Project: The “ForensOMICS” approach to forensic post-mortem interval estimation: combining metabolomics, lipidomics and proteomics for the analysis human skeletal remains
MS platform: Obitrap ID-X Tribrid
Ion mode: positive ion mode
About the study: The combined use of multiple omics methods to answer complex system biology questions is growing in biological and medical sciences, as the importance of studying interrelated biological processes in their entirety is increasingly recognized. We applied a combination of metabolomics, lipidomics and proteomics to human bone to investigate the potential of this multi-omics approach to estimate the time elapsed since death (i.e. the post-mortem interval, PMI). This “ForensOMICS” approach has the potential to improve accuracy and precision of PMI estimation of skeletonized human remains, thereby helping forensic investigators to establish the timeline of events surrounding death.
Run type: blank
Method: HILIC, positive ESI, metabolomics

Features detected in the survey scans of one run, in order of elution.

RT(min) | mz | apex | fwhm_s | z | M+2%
2.94 | 518.317 | 4.5e4 | 20 | - | -
2.94 | 694.421 | 4.0e4 | 13 | - | -
2.94 | 227.128 | 3.7e4 | 37 | - | -
2.94 | 600.431 | 2.9e4 | 8 | - | -
2.94 | 558.917 | 2.8e4 | 14 | - | -
2.95 | 538.679 | 4.3e4 | 16 | - | -
2.95 | 494.653 | 2.7e4 | 6 | - | -
2.95 | 656.400 | 2.4e4 | 9 | - | -
2.96 | 665.920 | 1.7e5 | 19 | - | -
2.96 | 596.712 | 1.0e5 | 13 | - | -
2.96 | 669.755 | 2.9e4 | 2 | - | -
2.97 | 567.361 | 1.4e5 | 17 | - | -
2.97 | 582.371 | 8.1e4 | 15 | - | -
2.97 | 611.721 | 5.2e4 | 16 | - | -
2.97 | 228.232 | 4.1e4 | 29 | - | -
2.98 | 626.063 | 8.9e4 | 15 | 3 | -
2.98 | 732.460 | 6.2e4 | 14 | - | -
2.98 | 568.029 | 4.1e4 | 8 | - | -
2.98 | 423.777 | 3.9e4 | 5 | - | -
2.98 | 758.221 | 2.9e4 | 8 | - | -
2.99 | 581.702 | 1.6e5 | 20 | - | -
2.99 | 599.881 | 1.1e5 | 24 | - | -
2.99 | 611.053 | 1.1e5 | 15 | 1 | -
2.99 | 820.012 | 9.4e4 | 15 | - | -
2.99 | 863.536 | 6.2e4 | 14 | - | -
2.99 | 198.128 | 3.9e4 | 17 | - | -
2.99 | 606.369 | 3.4e4 | 24 | - | -
2.99 | 908.064 | 3.1e4 | 3 | 2 | -
2.99 | 658.510 | 2.4e4 | 3 | - | -
3.00 | 533.842 | 6.4e4 | 23 | - | -
3.00 | 464.634 | 5.4e4 | 24 | - | -
3.00 | 584.357 | 3.5e4 | 22 | - | -
3.00 | 710.416 | 3.2e4 | 6 | - | -
3.00 | 727.526 | 2.7e4 | 5 | - | -
3.01 | 596.377 | 1.1e5 | 18 | - | -
3.01 | 625.728 | 8.1e4 | 13 | - | -
3.03 | 577.868 | 1.1e5 | 23 | - | -
3.03 | 842.025 | 8.0e4 | 18 | - | -
3.03 | 534.312 | 7.8e4 | 8 | - | -
3.03 | 640.738 | 7.3e4 | 12 | - | -
3.03 | 622.364 | 5.3e4 | 10 | - | -
3.03 | 844.586 | 4.8e4 | 27 | - | -
3.03 | 655.414 | 4.3e4 | 16 | - | -
3.03 | 578.338 | 4.2e4 | 9 | - | -
3.03 | 907.562 | 4.2e4 | 19 | - | -
3.03 | 864.534 | 4.0e4 | 19 | - | -
3.03 | 776.988 | 3.6e4 | 10 | - | -
3.03 | 929.575 | 3.4e4 | 10 | 2 | -
3.03 | 666.391 | 3.4e4 | 15 | - | -
3.03 | 950.726 | 3.2e4 | 9 | - | -
3.03 | 371.327 | 2.8e4 | 8 | - | -
3.03 | 319.284 | 2.5e4 | 3 | - | -
3.03 | 128.090 | 2.5e4 | 7 | - | -
3.04 | 597.046 | 6.2e4 | 21 | - | -
3.04 | 580.931 | 3.2e4 | 6 | - | -
3.05 | 598.419 | 3.3e4 | 13 | - | -
3.05 | 228.195 | 2.3e4 | 19 | - | -
3.06 | 446.260 | 1.1e5 | 6 | - | -
3.06 | 490.286 | 9.0e4 | 8 | - | -
3.06 | 136.112 | 8.7e4 | 9 | - | -
3.06 | 644.408 | 8.3e4 | 15 | - | -
3.06 | 640.403 | 6.7e4 | 15 | - | -
3.06 | 644.458 | 4.7e4 | 6 | - | -
3.06 | 464.373 | 4.1e4 | 5 | - | -
3.06 | 584.473 | 4.0e4 | 8 | - | -
3.06 | 700.426 | 3.0e4 | 13 | - | -
3.06 | 123.055 | 2.8e4 | 9 | - | -
3.06 | 683.499 | 2.8e4 | 4 | - | -
3.06 | 422.384 | 2.6e4 | 3 | - | -
3.07 | 543.340 | 3.8e4 | 16 | - | -
3.08 | 600.431 | 4.0e4 | 4 | 2 | -
3.08 | 453.325 | 3.1e4 | 18 | - | -
3.08 | 553.487 | 3.0e4 | 40 | - | -
3.08 | 453.416 | 2.9e4 | 13 | - | -
3.08 | 680.805 | 2.9e4 | 5 | - | -
3.08 | 164.920 | 2.8e4 | 6 | - | -
3.08 | 140.143 | 2.6e4 | 5 | - | -
3.08 | 156.138 | 2.4e4 | 12 | - | -
3.09 | 173.459 | 1.6e5 | 3 | - | -
3.09 | 534.720 | 5.9e4 | 6 | - | -
3.09 | 453.344 | 4.2e4 | 6 | - | -
3.09 | 613.095 | 3.8e4 | 10 | - | -
3.09 | 746.529 | 3.2e4 | 10 | - | -
3.09 | 175.096 | 3.1e4 | 11 | - | -
3.09 | 382.280 | 2.6e4 | 10 | - | -
3.09 | 754.525 | 2.5e4 | 5 | - | -
3.10 | 402.234 | 1.1e5 | 8 | - | -
3.10 | 107.967 | 7.7e4 | 10 | - | -
3.10 | 277.922 | 6.5e4 | 11 | - | -
3.10 | 122.096 | 6.0e4 | 7 | - | -
3.10 | 430.265 | 5.8e4 | 23 | - | -
3.10 | 192.944 | 5.7e4 | 9 | - | -
3.10 | 627.101 | 5.4e4 | 7 | - | -
3.10 | 866.599 | 4.4e4 | 5 | - | -
3.10 | 289.237 | 4.2e4 | 14 | - | -
3.10 | 201.975 | 4.2e4 | 9 | - | -
3.10 | 228.268 | 4.2e4 | 83 | - | -
3.10 | 362.900 | 4.1e4 | 9 | - | -
3.10 | 688.484 | 3.8e4 | 11 | - | -
3.10 | 452.278 | 3.4e4 | 13 | - | -
3.10 | 600.467 | 3.1e4 | 30 | - | -
3.10 | 385.379 | 2.9e4 | 7 | - | -
3.10 | 223.117 | 2.6e4 | 14 | - | -
3.10 | 684.202 | 2.4e4 | 8 | - | -
3.11 | 279.232 | 2.8e4 | 6 | - | -
3.12 | 651.790 | 3.4e4 | 9 | - | -
3.12 | 670.089 | 3.3e4 | 13 | - | -
3.12 | 152.107 | 2.9e4 | 5 | - | -
3.13 | 303.883 | 3.6e4 | 4 | - | -
3.13 | 533.841 | 3.5e4 | 6 | - | -
3.13 | 859.104 | 3.4e4 | 9 | - | -
3.14 | 427.378 | 3.1e4 | 9 | - | -
3.14 | 553.355 | 2.4e4 | 6 | - | -
3.15 | 341.181 | 3.8e4 | 6 | - | -
3.15 | 513.321 | 2.7e4 | 6 | - | -
3.16 | 128.143 | 1.8e5 | 10 | - | -
3.16 | 358.207 | 1.4e5 | 6 | - | -
3.16 | 690.996 | 6.8e4 | 11 | - | -
3.16 | 519.376 | 3.7e4 | 3 | - | -
3.16 | 683.500 | 3.1e4 | 10 | - | -
3.16 | 363.162 | 5.3e4 | 4 | - | -
3.17 | 144.138 | 5.9e4 | 6 | - | -
3.17 | 562.343 | 4.2e4 | 4 | - | -
3.17 | 597.381 | 3.8e4 | 6 | - | -
3.17 | 656.787 | 3.6e4 | 4 | - | -
3.17 | 627.770 | 3.4e4 | 7 | - | -
3.17 | 702.212 | 3.3e4 | 4 | - | -
3.17 | 657.534 | 3.1e4 | 6 | - | -
3.17 | 525.043 | 3.1e4 | 8 | - | -
3.17 | 158.154 | 2.9e4 | 16 | - | -
3.17 | 906.699 | 2.7e4 | 3 | - | -
3.17 | 284.178 | 2.5e4 | 9 | - | -
3.17 | 886.050 | 2.5e4 | 4 | - | -
3.18 | 319.136 | 1.2e5 | 4 | - | -
3.20 | 314.181 | 6.7e4 | 8 | - | -
3.20 | 612.760 | 4.8e4 | 14 | - | -
3.21 | 173.461 | 1.8e5 | 3 | - | -
3.21 | 297.154 | 1.0e5 | 6 | - | -
3.21 | 607.457 | 9.2e4 | 10 | - | -
3.21 | 740.037 | 6.3e4 | 13 | - | -
3.21 | 343.296 | 6.2e4 | 14 | - | -
3.21 | 386.239 | 5.8e4 | 9 | - | -
3.21 | 501.383 | 4.8e4 | 24 | - | -
3.21 | 736.542 | 4.4e4 | 4 | - | -
3.21 | 170.096 | 3.6e4 | 18 | - | -
3.21 | 656.452 | 2.7e4 | 5 | - | -
3.21 | 499.314 | 2.7e4 | 14 | - | -
3.21 | 204.138 | 2.4e4 | 3 | - | -
3.22 | 708.511 | 1.8e5 | 17 | 1 | -
3.22 | 828.089 | 3.5e4 | 12 | - | -
3.22 | 145.170 | 3.3e4 | 12 | - | -
3.22 | 492.462 | 2.8e4 | 9 | - | -
3.22 | 472.436 | 2.4e4 | 3 | - | -
3.23 | 342.212 | 2.1e5 | 6 | 1 | -
3.23 | 696.011 | 7.3e4 | 15 | - | -
3.23 | 718.024 | 6.8e4 | 10 | - | -
3.23 | 240.180 | 5.8e4 | 14 | - | -
3.23 | 392.374 | 5.1e4 | 18 | - | -
3.23 | 279.232 | 4.6e4 | 8 | - | -
3.23 | 541.418 | 4.5e4 | 13 | - | -
3.23 | 608.097 | 2.8e4 | 6 | - | -
3.23 | 710.448 | 2.5e4 | 21 | - | -
3.24 | 139.123 | 1.3e5 | 9 | - | -
3.24 | 651.483 | 1.0e5 | 14 | - | -
3.24 | 629.470 | 9.1e4 | 16 | 1 | -
3.24 | 167.154 | 8.6e4 | 10 | - | -
3.24 | 739.535 | 8.2e4 | 14 | - | -
3.24 | 563.431 | 5.7e4 | 15 | - | -
3.24 | 116.107 | 5.0e4 | 17 | - | -
3.24 | 806.076 | 4.4e4 | 9 | - | -
3.24 | 472.798 | 2.6e4 | 4 | - | -
3.26 | 610.624 | 3.3e4 | 17 | - | -
3.26 | 597.046 | 3.2e4 | 7 | - | -
3.27 | 275.110 | 1.3e5 | 5 | - | -
3.27 | 466.410 | 8.6e4 | 15 | - | -
3.27 | 783.561 | 7.1e4 | 14 | - | -
3.27 | 548.364 | 4.8e4 | 9 | - | -
3.27 | 762.551 | 4.3e4 | 8 | - | -
3.27 | 696.512 | 3.7e4 | 7 | - | -
3.27 | 138.066 | 3.5e4 | 23 | - | -
3.27 | 651.789 | 3.3e4 | 2 | - | -
3.27 | 598.419 | 2.9e4 | 6 | - | -
3.27 | 818.647 | 2.8e4 | 5 | - | -
3.27 | 371.299 | 2.6e4 | 13 | - | -
3.27 | 100.112 | 2.6e4 | 8 | - | -
3.27 | 946.654 | 2.5e4 | 4 | - | -
3.27 | 569.481 | 2.5e4 | 10 | - | -
3.28 | 582.593 | 6.5e4 | 16 | - | -
3.28 | 585.946 | 5.8e4 | 6 | 2 | -
3.28 | 329.236 | 2.5e4 | 6 | - | -
3.28 | 448.436 | 2.4e4 | 14 | - | -
3.29 | 253.128 | 1.9e5 | 6 | - | -
3.29 | 378.358 | 5.2e4 | 12 | - | -
3.29 | 142.122 | 3.9e4 | 12 | - | -
3.29 | 994.751 | 2.6e4 | 9 | - | -
3.29 | 656.787 | 2.5e4 | 5 | - | -
3.30 | 607.959 | 5.1e4 | 12 | - | -
3.30 | 558.917 | 3.2e4 | 7 | - | -
3.31 | 102.128 | 1.9e5 | 14 | - | -
3.31 | 827.588 | 3.1e4 | 8 | - | -
3.32 | 372.260 | 1.5e5 | 9 | - | -
3.32 | 328.233 | 1.4e5 | 10 | - | -
3.32 | 416.286 | 1.2e5 | 9 | - | -
3.32 | 284.206 | 1.2e5 | 10 | - | -
3.32 | 673.496 | 1.1e5 | 10 | 2 | -
3.32 | 717.522 | 1.0e5 | 11 | 1 | -
3.32 | 629.972 | 9.6e4 | 10 | - | -
3.32 | 422.384 | 9.1e4 | 14 | - | -
3.32 | 761.548 | 8.1e4 | 9 | 2 | -
3.32 | 585.444 | 8.0e4 | 9 | - | -
3.32 | 460.312 | 7.9e4 | 9 | - | -
3.32 | 504.338 | 6.7e4 | 9 | - | -
3.32 | 805.574 | 5.2e4 | 15 | - | -
3.32 | 364.342 | 5.0e4 | 16 | - | -
3.32 | 644.458 | 3.8e4 | 8 | - | -
3.32 | 518.317 | 3.8e4 | 6 | - | -
3.32 | 580.514 | 2.5e4 | 5 | - | -
3.33 | 231.084 | 6.7e4 | 6 | - | -
3.34 | 695.509 | 8.4e4 | 11 | - | -
3.34 | 510.436 | 7.2e4 | 10 | - | -
3.34 | 651.985 | 6.9e4 | 11 | 2 | -
3.34 | 784.063 | 6.1e4 | 12 | - | -
3.34 | 924.640 | 4.2e4 | 18 | - | -
3.34 | 910.122 | 4.1e4 | 13 | - | -
3.34 | 536.488 | 3.7e4 | 9 | - | -
3.34 | 580.931 | 3.1e4 | 3 | - | -
3.34 | 231.170 | 2.9e4 | 11 | - | -
3.34 | 525.456 | 2.6e4 | 6 | - | -
3.35 | 209.102 | 1.0e5 | 5 | - | -
3.35 | 469.800 | 6.1e4 | 4 | - | -
3.35 | 564.071 | 5.6e4 | 13 | - | -
3.35 | 705.513 | 3.0e4 | 6 | - | -
3.35 | 950.724 | 3.0e4 | 13 | - | -
3.35 | 470.367 | 2.7e4 | 11 | - | -
3.35 | 859.102 | 2.5e4 | 10 | - | -
3.36 | 863.535 | 3.7e4 | 6 | - | -
3.36 | 472.797 | 3.4e4 | 7 | - | -
3.36 | 201.240 | 2.9e4 | 24 | - | -
3.37 | 642.111 | 3.4e4 | 18 | - | -
3.38 | 578.746 | 3.8e4 | 16 | - | -
3.38 | 688.484 | 2.7e4 | 13 | - | -
3.39 | 173.458 | 1.3e5 | 4 | - | -
3.39 | 625.728 | 4.4e4 | 4 | - | -
3.39 | 628.383 | 3.1e4 | 14 | - | -
3.39 | 832.505 | 2.9e4 | 15 | - | -
3.39 | 732.510 | 2.7e4 | 6 | - | -
3.39 | 606.369 | 2.4e4 | 20 | - | -
3.40 | 665.796 | 4.9e4 | 16 | - | -
3.40 | 379.249 | 3.8e4 | 21 | - | -
3.40 | 228.232 | 3.8e4 | 19 | - | -
3.40 | 525.043 | 2.9e4 | 11 | - | -
3.40 | 862.672 | 2.8e4 | 9 | - | -
3.40 | 801.061 | 2.6e4 | 4 | - | -
3.40 | 212.156 | 2.6e4 | 6 | - | -
3.41 | 641.777 | 3.9e4 | 8 | - | -
3.41 | 744.453 | 3.7e4 | 7 | - | -
3.42 | 657.533 | 4.4e4 | 14 | - | -
3.42 | 179.063 | 3.4e4 | 34 | - | -
3.42 | 631.449 | 3.1e4 | 9 | - | -
3.42 | 252.997 | 3.0e4 | 16 | - | -
3.43 | 139.050 | 6.9e4 | 8 | - | -
3.44 | 173.461 | 2.0e5 | 4 | - | -
3.44 | 597.751 | 9.8e4 | 8 | - | -
3.44 | 680.987 | 4.7e4 | 6 | - | -
3.44 | 509.460 | 4.1e4 | 34 | - | -
3.44 | 363.311 | 3.7e4 | 8 | - | -
3.44 | 567.695 | 3.6e4 | 17 | - | -
3.44 | 445.790 | 3.4e4 | 7 | - | -
3.44 | 931.634 | 3.3e4 | 5 | - | -
3.44 | 228.195 | 3.3e4 | 18 | - | -
3.44 | 850.101 | 3.1e4 | 5 | - | -
3.44 | 453.343 | 3.0e4 | 22 | - | -
3.44 | 536.487 | 2.4e4 | 5 | - | -
3.46 | 519.376 | 3.9e4 | 6 | - | -
3.46 | 123.055 | 3.1e4 | 31 | - | -
3.46 | 666.422 | 2.5e4 | 2 | - | -
3.46 | 582.370 | 2.4e4 | 5 | - | -
3.47 | 749.539 | 3.2e4 | 18 | - | -
3.47 | 450.415 | 2.4e4 | 8 | - | -
3.49 | 608.098 | 3.4e4 | 12 | - | -
3.50 | 363.311 | 3.0e4 | 21 | - | -
3.50 | 658.974 | 2.8e4 | 7 | - | -
3.50 | 595.588 | 2.7e4 | 3 | - | -
3.50 | 578.920 | 2.5e4 | 8 | - | -
3.50 | 967.664 | 2.3e4 | 5 | - | -
3.51 | 613.095 | 4.0e4 | 9 | - | -
3.51 | 227.128 | 2.7e4 | 18 | - | -
3.51 | 540.331 | 2.4e4 | 5 | - | -
3.51 | 702.501 | 2.4e4 | 8 | - | -
3.52 | 523.669 | 2.7e4 | 3 | - | -
3.54 | 187.058 | 2.7e4 | 4 | - | -
3.55 | 494.319 | 3.0e4 | 5 | - | -
3.56 | 484.380 | 4.6e4 | 29 | - | -
3.56 | 508.994 | 3.9e4 | 6 | - | -
3.56 | 430.265 | 3.5e4 | 9 | - | -
3.56 | 584.357 | 2.7e4 | 6 | - | -
3.57 | 732.511 | 2.6e4 | 7 | - | -
3.59 | 513.818 | 1.4e5 | 8 | - | -
3.59 | 453.785 | 8.3e4 | 12 | - | -
3.59 | 303.884 | 7.9e4 | 3 | - | -
3.59 | 573.850 | 7.0e4 | 7 | - | -
3.59 | 887.608 | 5.7e4 | 29 | - | -
3.59 | 757.034 | 5.5e4 | 13 | - | -
3.59 | 658.475 | 5.0e4 | 5 | - | -
3.59 | 596.712 | 4.7e4 | 10 | 3 | -
3.59 | 510.436 | 4.6e4 | 27 | - | -
3.59 | 217.106 | 4.5e4 | 18 | - | -
3.59 | 844.586 | 4.5e4 | 13 | - | -
3.59 | 644.458 | 4.1e4 | 28 | - | -
3.59 | 124.039 | 3.8e4 | 8 | - | -
3.59 | 354.285 | 3.7e4 | 119 | - | -
3.59 | 527.435 | 3.5e4 | 13 | - | -
3.59 | 284.178 | 3.4e4 | 16 | - | -
3.59 | 866.599 | 3.3e4 | 18 | - | -
3.59 | 864.527 | 3.3e4 | 6 | - | -
3.59 | 801.059 | 3.2e4 | 5 | - | -
3.59 | 950.725 | 3.0e4 | 20 | - | -
3.59 | 629.972 | 2.9e4 | 8 | - | -
3.59 | 656.400 | 2.6e4 | 13 | - | -
3.60 | 528.907 | 5.3e4 | 6 | - | -
3.60 | 696.011 | 5.0e4 | 9 | - | -
3.60 | 427.378 | 3.5e4 | 22 | - | -
3.60 | 460.312 | 3.5e4 | 3 | - | -
3.60 | 556.405 | 3.4e4 | 19 | - | -
3.60 | 924.641 | 3.3e4 | 16 | - | -
3.60 | 171.138 | 3.1e4 | 22 | - | -
3.60 | 569.481 | 2.7e4 | 5 | - | -
3.60 | 504.338 | 2.4e4 | 3 | - | -
3.60 | 125.107 | 2.3e4 | 10 | - | -
3.61 | 783.561 | 4.1e4 | 3 | - | -
3.61 | 562.343 | 2.6e4 | 13 | - | -
3.61 | 423.777 | 2.5e4 | 13 | - | -
3.64 | 279.159 | 4.3e4 | 73 | - | -
3.64 | 553.486 | 2.7e4 | 23 | - | -
3.64 | 727.526 | 2.7e4 | 9 | - | -
3.65 | 580.931 | 3.4e4 | 23 | - | -
3.65 | 705.513 | 2.9e4 | 15 | - | -
3.65 | 701.560 | 2.3e4 | 16 | - | -
3.66 | 519.376 | 4.1e4 | 9 | - | -
3.66 | 385.379 | 3.3e4 | 13 | - | -
3.66 | 771.552 | 2.8e4 | 9 | - | -
3.67 | 188.128 | 6.7e4 | 9 | - | -
3.67 | 598.419 | 4.3e4 | 30 | - | -
3.67 | 217.154 | 3.4e4 | 12 | - | -
3.67 | 567.695 | 3.2e4 | 5 | - | -
3.67 | 758.221 | 3.1e4 | 9 | - | -
3.67 | 543.842 | 2.8e4 | 10 | - | -
3.68 | 637.114 | 5.5e4 | 9 | - | -
3.68 | 651.789 | 3.3e4 | 15 | - | -
3.68 | 994.751 | 3.1e4 | 13 | - | -
3.68 | 702.503 | 2.6e4 | 4 | - | -
3.68 | 474.291 | 2.4e4 | 9 | - | -
3.69 | 173.458 | 1.4e5 | 2 | - | -
3.69 | 656.786 | 2.8e4 | 6 | - | -
3.69 | 732.511 | 2.8e4 | 5 | - | -
3.69 | 392.749 | 2.6e4 | 5 | - | -
3.69 | 657.534 | 2.5e4 | 12 | - | -
3.70 | 583.744 | 4.7e4 | 15 | - | -
3.70 | 479.643 | 3.8e4 | 12 | - | -
3.70 | 240.152 | 3.2e4 | 16 | - | -
3.70 | 371.299 | 3.0e4 | 15 | - | -
3.70 | 600.933 | 2.8e4 | 8 | - | -
3.70 | 641.776 | 2.7e4 | 4 | - | -
3.70 | 606.368 | 2.6e4 | 4 | - | -
3.70 | 156.138 | 2.3e4 | 13 | - | -
3.72 | 489.806 | 5.8e4 | 8 | - | -
3.72 | 967.665 | 4.2e4 | 7 | - | -
3.72 | 625.728 | 3.6e4 | 4 | 3 | -
3.73 | 779.048 | 4.4e4 | 22 | - | -
3.73 | 600.432 | 3.9e4 | 11 | - | -
3.73 | 754.474 | 3.8e4 | 34 | - | -
3.73 | 783.562 | 2.8e4 | 4 | - | -
3.73 | 525.455 | 2.3e4 | 5 | - | -
3.74 | 673.998 | 4.2e4 | 5 | - | -
3.74 | 749.539 | 3.6e4 | 8 | - | -
3.74 | 613.508 | 2.5e4 | 16 | - | -
3.75 | 608.098 | 3.5e4 | 4 | - | -
3.75 | 430.265 | 3.3e4 | 19 | - | -
3.75 | 453.325 | 2.7e4 | 5 | - | -
3.75 | 123.055 | 2.6e4 | 5 | - | -
3.75 | 534.720 | 2.6e4 | 6 | - | -
3.76 | 519.376 | 3.9e4 | 2 | - | -
3.78 | 578.747 | 4.7e4 | 3 | - | -
3.78 | 771.553 | 4.6e4 | 10 | - | -
3.78 | 688.484 | 2.9e4 | 11 | - | -
3.78 | 710.999 | 2.7e4 | 11 | - | -
3.80 | 880.614 | 8.4e4 | 11 | - | -
3.80 | 627.436 | 5.8e4 | 9 | - | -
3.80 | 906.698 | 5.0e4 | 22 | - | -
3.80 | 585.444 | 4.8e4 | 10 | - | -
3.80 | 641.776 | 4.2e4 | 7 | - | -
3.80 | 776.485 | 4.1e4 | 14 | - | -
3.80 | 453.416 | 3.6e4 | 26 | - | -
3.80 | 172.152 | 3.4e4 | 78 | - | -
3.80 | 862.673 | 3.3e4 | 11 | - | -
3.80 | 595.588 | 3.3e4 | 14 | - | -
3.80 | 702.502 | 3.0e4 | 16 | - | -
3.80 | 116.107 | 2.7e4 | 16 | - | -
3.82 | 328.233 | 1.2e5 | 14 | - | -
3.82 | 665.796 | 4.8e4 | 8 | - | -
